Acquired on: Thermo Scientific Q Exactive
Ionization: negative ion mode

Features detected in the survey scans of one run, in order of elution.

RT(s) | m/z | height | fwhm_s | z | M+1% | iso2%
787 | 143.915 | 8.8e4 | 17 | - | - | -
787 | 254.949 | 8.8e4 | 8 | - | - | -
787 | 130.040 | 8.6e4 | 14 | - | - | -
787 | 470.897 | 8.5e4 | 6 | - | - | -
787 | 232.883 | 8.4e4 | 10 | - | - | -
787 | 648.900 | 7.4e4 | 7 | - | - | -
787 | 92.975 | 7.3e4 | 95 | - | - | -
787 | 434.826 | 7.2e4 | 6 | - | - | -
787 | 271.938 | 7.2e4 | 7 | - | - | -
787 | 116.888 | 6.8e4 | 16 | - | - | -
787 | 116.032 | 6.4e4 | 14 | - | - | -
787 | 198.881 | 6.0e4 | 6 | - | - | -
787 | 120.938 | 6.0e4 | 7 | - | - | -
787 | 176.933 | 5.8e4 | 8 | - | - | -
787 | 226.103 | 5.8e4 | 135 | - | - | -
787 | 100.004 | 5.1e4 | 134 | - | - | -
787 | 108.029 | 4.7e4 | 70 | - | - | -
787 | 94.972 | 4.7e4 | 34 | - | - | -
787 | 118.030 | 4.2e4 | 47 | - | - | -
789 | 260.839 | 3.9e5 | 6 | 1 | 22 | -
789 | 261.835 | 2.4e5 | 6 | - | - | -
789 | 197.885 | 1.6e5 | 8 | - | - | -
789 | 88.004 | 8.4e4 | 201 | - | - | -
789 | 314.864 | 5.7e4 | 6 | - | - | -
789 | 157.070 | 4.0e4 | 54 | - | - | -
790 | 135.895 | 2.1e5 | 14 | - | - | -
790 | 456.808 | 1.4e5 | 10 | - | - | -
790 | 492.879 | 1.2e5 | 8 | - | - | -
790 | 175.937 | 1.1e5 | 8 | - | - | -
790 | 320.828 | 9.4e4 | 8 | - | - | -
790 | 98.987 | 8.1e4 | 7 | - | - | -
790 | 136.893 | 5.5e4 | 16 | - | - | -
790 | 338.854 | 4.9e4 | 10 | - | - | -
790 | 576.757 | 4.4e4 | 8 | - | - | -
790 | 173.009 | 4.4e4 | 16 | - | - | -
790 | 136.952 | 4.0e4 | 11 | - | - | -
791 | 270.925 | 2.9e5 | 6 | - | - | -
791 | 238.891 | 2.0e5 | 13 | - | - | -
791 | 118.092 | 2.0e5 | 13 | - | - | -
791 | 343.898 | 1.7e5 | 7 | - | - | -
791 | 358.841 | 1.3e5 | 9 | - | - | -
791 | 341.897 | 1.2e5 | 7 | - | - | -
791 | 337.899 | 9.6e4 | 7 | - | - | -
791 | 294.831 | 9.3e4 | 8 | - | - | -
791 | 314.829 | 7.5e4 | 8 | - | - | -
791 | 317.828 | 7.4e4 | 8 | - | - | -
791 | 318.827 | 6.8e4 | 8 | - | - | -
791 | 478.790 | 5.9e4 | 7 | - | - | -
791 | 162.020 | 4.6e4 | 133 | - | - | -
791 | 226.830 | 4.2e4 | 7 | - | - | -
791 | 319.828 | 4.0e4 | 7 | - | - | -
793 | 166.014 | 3.3e5 | 13 | - | - | -
793 | 285.002 | 2.9e5 | 7 | - | - | -
793 | 133.014 | 2.2e5 | 40 | - | - | -
793 | 196.903 | 2.2e5 | 11 | - | - | -
793 | 216.854 | 2.0e5 | 7 | - | - | -
793 | 88.988 | 1.9e5 | 14 | - | - | -
793 | 273.883 | 1.7e5 | 9 | - | - | -
793 | 260.873 | 1.2e5 | 10 | - | - | -
793 | 122.025 | 1.1e5 | 19 | - | - | -
793 | 141.071 | 9.9e4 | 21 | - | - | -
793 | 132.900 | 9.5e4 | 14 | - | - | -
793 | 158.939 | 9.3e4 | 29 | - | - | -
793 | 176.895 | 8.1e4 | 9 | - | - | -
793 | 130.135 | 7.9e4 | 53 | - | - | -
793 | 218.942 | 7.9e4 | 6 | - | - | -
793 | 177.903 | 6.4e4 | 10 | - | - | -
793 | 157.050 | 5.0e4 | 34 | - | - | -
793 | 316.890 | 4.4e4 | 6 | - | - | -
793 | 130.051 | 4.2e4 | 86 | - | - | -
793 | 137.987 | 3.9e4 | 14 | - | - | -
794 | 217.976 | 2.9e5 | 6 | - | - | -
794 | 200.945 | 2.1e5 | 16 | - | - | -
794 | 100.934 | 1.7e5 | 6 | - | - | -
794 | 116.921 | 1.6e5 | 7 | - | - | -
794 | 196.904 | 1.5e5 | 7 | - | - | -
794 | 161.913 | 1.4e5 | 7 | - | - | -
794 | 132.923 | 1.3e5 | 10 | - | - | -
794 | 237.953 | 1.1e5 | 11 | - | - | -
794 | 127.015 | 1.0e5 | 187 | 1 | 18 | -
794 | 130.040 | 8.3e4 | 54 | - | - | -
794 | 100.926 | 7.1e4 | 21 | - | - | -
794 | 129.019 | 5.9e4 | 27 | - | - | -
794 | 189.040 | 5.8e4 | 9 | - | - | -
794 | 175.025 | 5.5e4 | 9 | - | - | -
794 | 247.069 | 4.7e4 | 14 | - | - | -
794 | 379.932 | 4.4e4 | 7 | - | - | -
794 | 341.986 | 4.3e4 | 7 | - | - | -
794 | 144.067 | 4.2e4 | 193 | - | - | -
794 | 133.051 | 4.1e4 | 81 | - | - | -
796 | 127.051 | 1.7e5 | 10 | - | - | -
796 | 140.963 | 1.1e5 | 40 | - | - | -
796 | 259.982 | 1.0e5 | 9 | - | - | -
796 | 265.011 | 7.8e4 | 9 | - | - | -
796 | 116.970 | 6.0e4 | 7 | - | - | -
796 | 173.082 | 5.3e4 | 67 | - | - | -
796 | 214.039 | 4.8e4 | 10 | - | - | -
796 | 205.072 | 4.3e4 | 16 | - | - | -
797 | 304.135 | 2.4e5 | 11 | - | - | -
797 | 259.091 | 1.8e5 | 9 | - | - | -
797 | 292.016 | 1.3e5 | 14 | - | - | -
797 | 195.089 | 1.2e5 | 9 | - | - | -
797 | 156.028 | 9.6e4 | 10 | - | - | -
797 | 167.044 | 8.3e4 | 10 | - | - | -
797 | 221.053 | 8.2e4 | 13 | - | - | -
797 | 227.065 | 8.1e4 | 11 | - | - | -
797 | 249.987 | 7.7e4 | 11 | - | - | -
797 | 116.035 | 7.7e4 | 52 | - | - | -
797 | 334.177 | 7.3e4 | 10 | - | - | -
797 | 222.036 | 7.1e4 | 16 | - | - | -
797 | 245.997 | 5.2e4 | 10 | - | - | -
797 | 286.102 | 4.6e4 | 7 | - | - | -
797 | 159.023 | 4.4e4 | 35 | - | - | -
799 | 203.028 | 1.1e5 | 19 | - | - | -
800 | 118.091 | 1.3e5 | 9 | - | - | -
800 | 118.010 | 1.1e5 | 12 | - | - | -
800 | 98.025 | 9.3e4 | 329 | - | - | -
800 | 74.045 | 9.1e4 | 7 | - | - | -
801 | 245.075 | 4.1e5 | 17 | 1 | 6 | -
801 | 234.976 | 1.9e5 | 122 | - | - | -
801 | 104.069 | 1.8e5 | 23 | - | - | -
801 | 245.967 | 6.5e4 | 19 | - | - | -
801 | 127.001 | 6.0e4 | 141 | - | - | -
801 | 203.960 | 5.9e4 | 20 | - | - | -
801 | 272.087 | 4.4e4 | 13 | - | - | -
801 | 191.056 | 4.1e4 | 52 | - | - | -
803 | 290.119 | 3.9e5 | 14 | - | - | -
803 | 278.001 | 3.4e5 | 49 | - | - | -
803 | 77.015 | 2.4e5 | 59 | - | - | -
803 | 143.071 | 1.9e5 | 320 | - | - | -
803 | 202.026 | 1.6e5 | 79 | - | - | -
803 | 223.985 | 1.4e5 | 11 | - | - | -
803 | 159.085 | 8.5e4 | 69 | - | - | -
803 | 279.997 | 5.9e4 | 20 | - | - | -
803 | 202.003 | 5.7e4 | 17 | - | - | -
803 | 267.057 | 4.9e4 | 11 | - | - | -
803 | 145.070 | 4.8e4 | 76 | - | - | -
803 | 372.991 | 4.0e4 | 14 | - | - | -
804 | 186.038 | 4.0e5 | 20 | - | - | -
804 | 253.042 | 7.4e4 | 13 | - | - | -
804 | 159.971 | 6.6e4 | 22 | - | - | -
804 | 166.036 | 5.9e4 | 16 | - | - | -
804 | 105.032 | 5.6e4 | 16 | - | - | -
804 | 191.069 | 5.6e4 | 9 | - | - | -
804 | 186.026 | 5.2e4 | 19 | - | - | -
804 | 232.063 | 4.0e4 | 13 | - | - | -
804 | 95.011 | 3.9e4 | 12 | - | - | -
806 | 144.028 | 1.6e5 | 19 | - | - | -
806 | 188.018 | 8.5e4 | 23 | - | - | -
806 | 219.976 | 4.6e4 | 14 | - | - | -
806 | 268.041 | 4.1e4 | 22 | - | - | -
806 | 112.999 | 3.9e4 | 151 | - | - | -
807 | 104.001 | 2.4e5 | 16 | - | - | -
809 | 189.013 | 3.6e5 | 16 | - | - | -
809 | 208.020 | 1.5e5 | 20 | - | - | -
809 | 231.982 | 9.9e4 | 23 | - | - | -
809 | 333.059 | 5.9e4 | 7 | - | - | -
809 | 275.024 | 4.9e4 | 14 | - | - | -
809 | 248.013 | 3.9e4 | 22 | - | - | -
810 | 240.871 | 2.2e5 | 20 | - | - | -
810 | 160.893 | 1.6e5 | 19 | - | - | -
810 | 237.871 | 1.5e5 | 17 | - | - | -
810 | 156.895 | 1.4e5 | 17 | - | - | -
810 | 161.894 | 8.4e4 | 22 | - | - | -
810 | 236.871 | 7.6e4 | 22 | - | - | -
810 | 159.993 | 5.6e4 | 19 | - | - | -
812 | 132.982 | 2.8e5 | 87 | - | - | -
812 | 300.193 | 1.9e5 | 19 | 1 | 19 | -
812 | 158.893 | 8.9e4 | 17 | - | - | -
812 | 242.873 | 8.3e4 | 20 | - | - | -
812 | 239.871 | 7.8e4 | 19 | - | - | -
813 | 242.080 | 3.0e5 | 7 | - | - | -
813 | 162.893 | 2.2e5 | 22 | - | - | -
813 | 90.971 | 2.0e5 | 45 | - | - | -
813 | 159.894 | 1.5e5 | 20 | - | - | -
813 | 238.870 | 1.5e5 | 32 | - | - | -
813 | 234.872 | 1.2e5 | 33 | - | - | -
813 | 164.895 | 8.4e4 | 20 | - | - | -
813 | 171.006 | 7.9e4 | 9 | - | - | -
813 | 102.020 | 4.4e4 | 53 | - | - | -
813 | 318.096 | 4.0e4 | 7 | - | - | -
814 | 118.927 | 2.5e5 | 16 | - | - | -
814 | 314.930 | 1.0e5 | 33 | - | - | -
814 | 116.035 | 7.2e4 | 38 | - | - | -
814 | 116.043 | 4.5e4 | 319 | - | - | -
816 | 114.934 | 4.2e5 | 16 | - | - | -
816 | 194.820 | 5.4e4 | 24 | - | - | -
816 | 274.880 | 4.1e4 | 17 | - | - | -
816 | 350.861 | 4.0e4 | 16 | - | - | -
817 | 407.090 | 1.9e5 | 10 | - | - | -
817 | 141.070 | 9.2e4 | 48 | - | - | -
817 | 194.992 | 7.8e4 | 11 | - | - | -
817 | 158.082 | 6.2e4 | 135 | - | - | -
817 | 132.030 | 4.7e4 | 42 | - | - | -
820 | 458.192 | 5.5e4 | 23 | - | - | -
820 | 240.014 | 4.3e4 | 22 | - | - | -
822 | 359.125 | 4.1e4 | 32 | - | - | -
826 | 300.991 | 1.4e5 | 29 | - | - | -
826 | 280.043 | 7.7e4 | 14 | - | - | -
826 | 544.986 | 5.0e4 | 16 | - | - | -
827 | 238.898 | 6.2e4 | 16 | - | - | -
827 | 151.985 | 5.2e4 | 25 | - | - | -
829 | 278.981 | 2.2e5 | 7 | - | - | -
829 | 99.009 | 7.9e4 | 20 | - | - | -
830 | 161.045 | 4.5e5 | 9 | 1 | 5 | -
830 | 120.012 | 2.2e5 | 22 | - | - | -
830 | 354.958 | 1.9e5 | 22 | 1 | 8 | 45
830 | 284.099 | 1.9e5 | 10 | - | - | -
830 | 286.177 | 1.4e5 | 10 | 1 | 13 | -
830 | 215.033 | 1.2e5 | 9 | - | - | -
830 | 343.002 | 1.1e5 | 23 | - | - | -
830 | 125.024 | 1.0e5 | 9 | - | - | -
830 | 298.114 | 8.9e4 | 9 | - | - | -
830 | 261.059 | 8.2e4 | 9 | - | - | -
830 | 501.022 | 7.8e4 | 14 | - | - | -
830 | 201.038 | 7.1e4 | 7 | - | - | -
830 | 141.071 | 6.8e4 | 12 | - | - | -
830 | 283.030 | 5.6e4 | 10 | - | - | -
830 | 97.029 | 4.7e4 | 12 | - | - | -
830 | 217.030 | 4.7e4 | 6 | - | - | -
830 | 307.008 | 4.4e4 | 38 | - | - | -
830 | 361.007 | 3.9e4 | 7 | - | - | -
832 | 262.994 | 7.4e4 | 26 | - | - | -
832 | 240.016 | 7.2e4 | 16 | - | - | -
832 | 366.963 | 6.8e4 | 38 | - | - | -
832 | 523.004 | 6.6e4 | 14 | - | - | -
832 | 303.997 | 5.7e4 | 41 | - | - | -
832 | 276.972 | 4.0e4 | 23 | - | - | -
833 | 86.025 | 6.7e4 | 245 | - | - | -
836 | 229.093 | 3.4e5 | 13 | - | - | -
836 | 593.173 | 8.6e4 | 12 | - | - | -
836 | 375.131 | 6.0e4 | 14 | - | - | -
836 | 320.048 | 5.6e4 | 27 | - | - | -
837 | 352.146 | 3.4e5 | 12 | - | - | -
837 | 415.142 | 2.7e5 | 10 | - | - | -
837 | 96.977 | 1.9e5 | 33 | - | - | -
837 | 412.167 | 1.7e5 | 13 | - | - | -
837 | 389.126 | 1.6e5 | 10 | - | - | -
837 | 435.152 | 1.6e5 | 12 | - | - | -
837 | 335.139 | 1.5e5 | 10 | - | - | -
837 | 458.192 | 1.1e5 | 12 | - | - | -
837 | 95.010 | 8.5e4 | 26 | - | - | -
837 | 615.156 | 8.2e4 | 13 | - | - | -
837 | 472.207 | 7.2e4 | 12 | - | - | -
837 | 471.085 | 6.5e4 | 12 | - | - | -
837 | 495.173 | 5.1e4 | 13 | - | - | -
837 | 418.149 | 4.7e4 | 10 | - | - | -
837 | 355.154 | 4.4e4 | 10 | - | - | -
837 | 311.097 | 4.2e4 | 10 | - | - | -
837 | 291.122 | 4.1e4 | 10 | - | - | -
839 | 251.076 | 4.7e4 | 13 | - | - | -
839 | 391.123 | 4.5e4 | 12 | - | - | -
840 | 106.041 | 2.4e5 | 10 | - | - | -
842 | 116.032 | 3.9e4 | 88 | - | - | -
846 | 245.097 | 4.5e5 | 6 | - | - | -
846 | 304.135 | 8.0e4 | 7 | - | - | -
846 | 208.935 | 8.0e4 | 48 | - | - | -
848 | 130.135 | 6.3e4 | 32 | - | - | -
848 | 116.112 | 3.9e4 | 37 | - | - | -
849 | 141.070 | 8.5e4 | 28 | - | - | -
849 | 116.035 | 4.8e4 | 40 | - | - | -
851 | 121.014 | 6.2e4 | 55 | - | - | -
858 | 156.998 | 9.1e4 | 49 | - | - | -
859 | 95.011 | 8.6e4 | 10 | - | - | -
859 | 141.071 | 7.3e4 | 15 | - | - | -
862 | 156.998 | 9.4e4 | 10 | - | - | -
864 | 313.172 | 3.2e5 | 13 | 1 | 6 | -
868 | 94.951 | 1.0e5 | 35 | - | - | -
868 | 140.964 | 8.4e4 | 43 | - | - | -
870 | 244.130 | 1.3e5 | 13 | 1 | 11 | -
874 | 121.014 | 6.1e4 | 13 | - | - | -
889 | 155.947 | 7.9e4 | 104 | - | - | -
890 | 116.035 | 4.2e4 | 9 | - | - | -
892 | 341.177 | 1.9e5 | 18 | 1 | 7 | -
892 | 198.954 | 6.8e4 | 123 | - | - | -
892 | 258.921 | 4.3e4 | 101 | - | - | -
893 | 340.924 | 4.5e4 | 95 | - | - | -
895 | 106.041 | 3.0e5 | 46 | - | - | -
895 | 156.944 | 4.8e4 | 93 | - | - | -
896 | 76.970 | 4.5e5 | 81 | - | - | -
896 | 96.985 | 6.1e4 | 171 | - | - | -
898 | 95.010 | 9.9e4 | 27 | - | - | -
898 | 141.071 | 7.8e4 | 17 | - | - | -
898 | 121.014 | 6.8e4 | 12 | - | - | -
899 | 232.979 | 1.5e5 | 112 | - | - | -
899 | 174.955 | 9.3e4 | 93 | - | - | -
901 | 313.171 | 2.8e5 | 21 | 1 | 6 | -
901 | 94.951 | 1.0e5 | 4 | - | - | -
901 | 140.963 | 8.3e4 | 6 | - | - | -
901 | 196.994 | 2.2e5 | 122 | - | - | -
902 | 232.925 | 1.3e5 | 88 | - | - | -
903 | 173.957 | 1.4e5 | 98 | - | - | -
903 | 100.986 | 1.2e5 | 129 | - | - | -
903 | 336.899 | 4.7e4 | 99 | - | - | -
904 | 121.014 | 6.4e4 | 43 | - | - | -
904 | 176.984 | 1.3e5 | 120 | - | - | -
905 | 95.010 | 1.1e5 | 24 | - | - | -
905 | 194.940 | 4.6e4 | 107 | - | - | -
905 | 276.932 | 4.0e4 | 103 | - | - | -
906 | 144.975 | 6.7e4 | 111 | - | - | -
907 | 134.973 | 6.7e4 | 93 | - | - | -
908 | 254.961 | 5.4e4 | 105 | - | - | -
910 | 94.951 | 1.0e5 | 11 | - | - | -
923 | 156.998 | 9.1e4 | 8 | - | - | -
923 | 280.957 | 4.5e4 | 106 | - | - | -
925 | 201.021 | 4.3e4 | 119 | - | - | -
928 | 101.981 | 8.2e4 | 48 | - | - | -
929 | 123.989 | 4.7e4 | 55 | - | - | -
930 | 156.998 | 9.2e4 | 5 | - | - | -
930 | 145.971 | 5.4e4 | 46 | - | - | -
932 | 204.971 | 2.1e5 | 113 | - | - | -
933 | 294.904 | 4.0e4 | 98 | - | - | -
934 | 94.951 | 8.6e4 | 17 | - | - | -
935 | 228.932 | 1.2e5 | 105 | - | - | -
937 | 181.009 | 3.2e5 | 156 | - | - | -
937 | 162.960 | 1.9e5 | 112 | - | - | -
937 | 246.981 | 1.3e5 | 114 | - | - | -
937 | 270.943 | 8.5e4 | 105 | - | - | -
939 | 223.020 | 1.2e5 | 165 | - | - | -
939 | 140.963 | 9.4e4 | 17 | - | - | -
941 | 143.991 | 1.7e5 | 48 | - | - | -
941 | 130.040 | 4.2e4 | 24 | - | - | -
942 | 188.939 | 9.6e4 | 110 | - | - | -
943 | 286.974 | 5.9e4 | 105 | - | - | -
947 | 140.964 | 9.7e4 | 11 | - | - | -
948 | 141.070 | 9.4e4 | 2 | - | - | -
951 | 121.014 | 5.2e4 | 6 | - | - | -
952 | 141.071 | 9.1e4 | 15 | - | - | -
952 | 130.135 | 4.4e4 | 25 | - | - | -
954 | 281.249 | 1.0e5 | 2 | - | - | -
954 | 247.990 | 4.0e4 | 18 | - | - | -
955 | 94.951 | 6.7e4 | 7 | - | - | -
955 | 313.931 | 1.2e5 | 58 | - | - | -
955 | 140.963 | 8.3e4 | 7 | - | - | -
956 | 282.958 | 8.6e4 | 24 | - | - | -
957 | 260.976 | 1.1e5 | 43 | - | - | -
957 | 237.950 | 6.4e4 | 19 | - | - | -
958 | 97.000 | 7.2e4 | 4 | - | - | -
959 | 278.932 | 4.9e4 | 19 | - | - | -
959 | 96.960 | 3.9e5 | 2 | - | - | -
959 | 96.939 | 1.3e5 | 5 | - | - | -
959 | 260.892 | 4.8e4 | 31 | - | - | -
960 | 181.947 | 7.1e4 | 59 | - | - | -
960 | 97.000 | 1.2e5 | 5 | - | - | -
960 | 78.981 | 4.4e4 | 9 | - | - | -
961 | 121.014 | 4.2e4 | 6 | - | - | -
962 | 200.955 | 5.7e4 | 27 | - | - | -
962 | 116.035 | 5.4e4 | 79 | - | - | -
962 | 96.976 | 1.3e5 | 131 | - | - | -
962 | 98.972 | 8.8e4 | 32 | - | - | -
963 | 161.914 | 6.8e4 | 20 | - | - | -
963 | 95.010 | 7.4e4 | 13 | - | - | -
963 | 141.071 | 7.0e4 | 14 | - | - | -
963 | 298.932 | 6.9e4 | 56 | - | - | -
964 | 94.951 | 6.8e4 | 6 | - | - | -
964 | 140.964 | 5.9e4 | 6 | - | - | -
964 | 78.937 | 5.8e4 | 6 | - | - | -
965 | 121.014 | 5.1e4 | 6 | - | - | -
966 | 222.135 | 4.0e5 | 19 | - | - | -
966 | 133.014 | 1.0e5 | 50 | - | - | -
967 | 96.939 | 1.9e5 | 9 | - | - | -
968 | 191.020 | 3.8e5 | 52 | - | - | -
970 | 97.000 | 2.0e5 | 5 | - | - | -
970 | 78.981 | 7.2e4 | 5 | - | - | -
970 | 88.988 | 6.4e4 | 50 | - | - | -
971 | 216.928 | 4.1e5 | 49 | - | - | -
971 | 196.902 | 4.7e4 | 12 | - | - | -
971 | 99.009 | 4.4e4 | 63 | - | - | -
971 | 156.998 | 1.1e5 | 42 | - | - | -
971 | 198.918 | 1.0e5 | 47 | - | - | -
971 | 111.009 | 5.1e4 | 54 | - | - | -
971 | 130.040 | 4.4e4 | 30 | - | - | -
971 | 122.025 | 4.0e4 | 9 | - | - | -
972 | 141.071 | 5.6e4 | 5 | - | - | -
973 | 78.981 | 8.3e4 | 5 | - | - | -
973 | 336.888 | 1.1e5 | 46 | - | - | -
973 | 121.014 | 5.0e4 | 6 | - | - | -
973 | 434.864 | 4.9e4 | 38 | - | - | -
974 | 396.854 | 4.9e4 | 47 | - | - | -
974 | 95.010 | 8.4e4 | 5 | - | - | -
975 | 141.070 | 6.3e4 | 14 | - | - | -
976 | 78.936 | 8.5e4 | 9 | - | - | -
978 | 122.025 | 4.1e4 | 9 | - | - | -
979 | 156.998 | 9.4e4 | 6 | - | - | -
979 | 78.937 | 8.6e4 | 14 | - | - | -
979 | 116.035 | 5.7e4 | 20 | - | - | -
980 | 97.000 | 2.5e5 | 14 | - | - | -
980 | 238.910 | 4.9e4 | 52 | - | - | -
981 | 178.884 | 1.3e5 | 38 | - | - | -
982 | 412.882 | 6.2e4 | 29 | - | - | -
982 | 272.924 | 3.8e4 | 39 | - | - | -
982 | 194.937 | 6.2e4 | 36 | - | - | -
983 | 140.964 | 5.6e4 | 13 | - | - | -
983 | 130.040 | 3.9e4 | 13 | - | - | -
984 | 159.965 | 1.4e5 | 46 | - | - | -
984 | 197.895 | 1.2e5 | 38 | 1 | 15 | -
984 | 254.959 | 4.7e4 | 50 | - | - | -
984 | 130.135 | 4.5e4 | 37 | - | - | -
985 | 276.895 | 1.0e5 | 49 | - | - | -
985 | 454.839 | 4.4e4 | 36 | - | - | -
